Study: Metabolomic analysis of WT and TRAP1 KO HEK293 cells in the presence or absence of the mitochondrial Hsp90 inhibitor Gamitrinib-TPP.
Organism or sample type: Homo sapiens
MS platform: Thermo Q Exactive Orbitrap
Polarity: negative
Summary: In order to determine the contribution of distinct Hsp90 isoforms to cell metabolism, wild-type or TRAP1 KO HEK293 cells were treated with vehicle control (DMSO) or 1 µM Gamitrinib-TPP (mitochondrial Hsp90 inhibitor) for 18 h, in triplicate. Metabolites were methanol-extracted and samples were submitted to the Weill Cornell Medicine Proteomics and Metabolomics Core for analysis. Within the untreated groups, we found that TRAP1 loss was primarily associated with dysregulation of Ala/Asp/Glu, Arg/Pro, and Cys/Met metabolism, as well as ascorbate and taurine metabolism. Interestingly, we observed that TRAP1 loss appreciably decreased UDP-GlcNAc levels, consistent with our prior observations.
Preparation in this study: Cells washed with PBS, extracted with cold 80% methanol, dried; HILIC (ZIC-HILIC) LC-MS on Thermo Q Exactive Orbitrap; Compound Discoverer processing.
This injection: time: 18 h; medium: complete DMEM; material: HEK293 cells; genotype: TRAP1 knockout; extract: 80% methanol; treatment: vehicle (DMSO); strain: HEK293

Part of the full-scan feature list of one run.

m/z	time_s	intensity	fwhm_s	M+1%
119.039	600	3.6e4	24	-
139.985	600	3.5e4	11	-
474.132	600	3.3e4	7	-
188.101	600	2.9e4	37	-
215.055	600	2.6e4	13	-
376.071	601	2.0e5	12	-
243.055	601	1.8e5	39	-
215.022	601	1.7e5	32	-
316.050	601	1.2e5	11	-
234.047	601	1.2e5	12	-
310.042	601	7.8e4	11	-
408.163	601	6.6e4	11	-
95.976	601	5.7e4	20	-
392.046	601	5.4e4	14	-
119.030	601	5.4e4	20	-
398.054	601	4.7e4	11	-
258.982	601	4.6e4	29	-
298.990	601	4.4e4	22	-
221.012	601	4.0e4	26	-
142.026	601	4.0e4	5	-
113.020	601	3.3e4	22	-
270.024	601	3.3e4	11	-
159.030	601	3.3e4	19	-
132.030	602	1.7e5	36	-
190.072	602	1.0e5	12	-
288.051	602	6.7e4	8	-
332.024	602	5.1e4	12	-
370.054	602	4.9e4	6	-
283.102	602	4.3e4	10	-
436.081	602	4.1e4	11	-
392.129	602	3.7e4	14	-
311.099	602	3.6e4	13	-
417.188	602	3.4e4	20	-
414.111	602	3.4e4	6	-
148.991	602	2.4e4	15	-
102.028	603	1.5e5	39	-
308.099	603	1.4e5	37	-
387.099	603	7.6e4	12	-
529.123	603	5.1e4	6	-
220.082	603	4.7e4	7	-
273.121	603	4.6e4	6	-
178.993	603	4.4e4	39	-
207.051	603	3.9e4	20	-
226.039	603	3.4e4	6	-
267.072	603	3.4e4	22	-
209.067	603	3.2e4	11	-
89.002	603	3.2e4	25	-
113.029	603	3.0e4	24	-
179.014	603	3.0e4	7	-
347.075	603	2.9e4	13	-
141.030	604	1.6e5	42	-
447.120	604	1.2e5	12	-
349.162	604	1.1e5	19	-
161.057	604	9.4e4	11	-
211.084	604	8.9e4	11	-
121.039	604	8.1e4	47	-
341.072	604	6.3e4	15	-
401.076	604	4.8e4	28	-
398.120	604	3.3e4	10	-
290.088	606	2.3e5	13	-
463.094	606	2.3e5	19	20
144.038	606	2.1e5	35	-
304.028	606	1.1e5	14	-
83.014	606	1.0e5	31	-
162.041	606	9.8e4	12	-
269.088	606	9.0e4	35	-
360.011	606	7.5e4	21	-
462.097	606	6.5e4	14	-
381.091	606	5.7e4	11	-
171.041	606	5.2e4	12	-
130.067	606	4.2e4	5	-
310.107	606	4.1e4	10	-
203.104	606	3.7e4	7	-
325.184	606	3.6e4	69	-
142.025	606	3.5e4	7	-
134.025	606	3.4e4	8	-
485.158	606	3.3e4	8	-
605.193	606	2.9e4	7	-
72.009	607	3.1e5	6	-
361.007	607	2.4e5	25	-
282.033	607	2.0e5	18	-
342.120	607	1.8e5	13	30
152.044	607	1.7e5	17	-
222.062	607	9.7e4	29	-
305.096	607	8.9e4	13	-
241.082	607	8.3e4	37	-
198.050	607	8.1e4	17	-
452.139	607	7.9e4	12	-
518.168	607	7.7e4	12	-
205.053	607	7.3e4	17	-
458.147	607	4.4e4	8	-
118.041	607	4.2e4	11	-
114.936	607	3.9e4	11	-
89.046	607	3.7e4	12	-
341.150	607	3.7e4	13	-
182.046	607	3.3e4	10	-
365.117	608	3.1e5	14	-
299.088	608	1.9e5	13	-
311.110	608	1.6e5	12	-
387.165	608	9.8e4	12	-
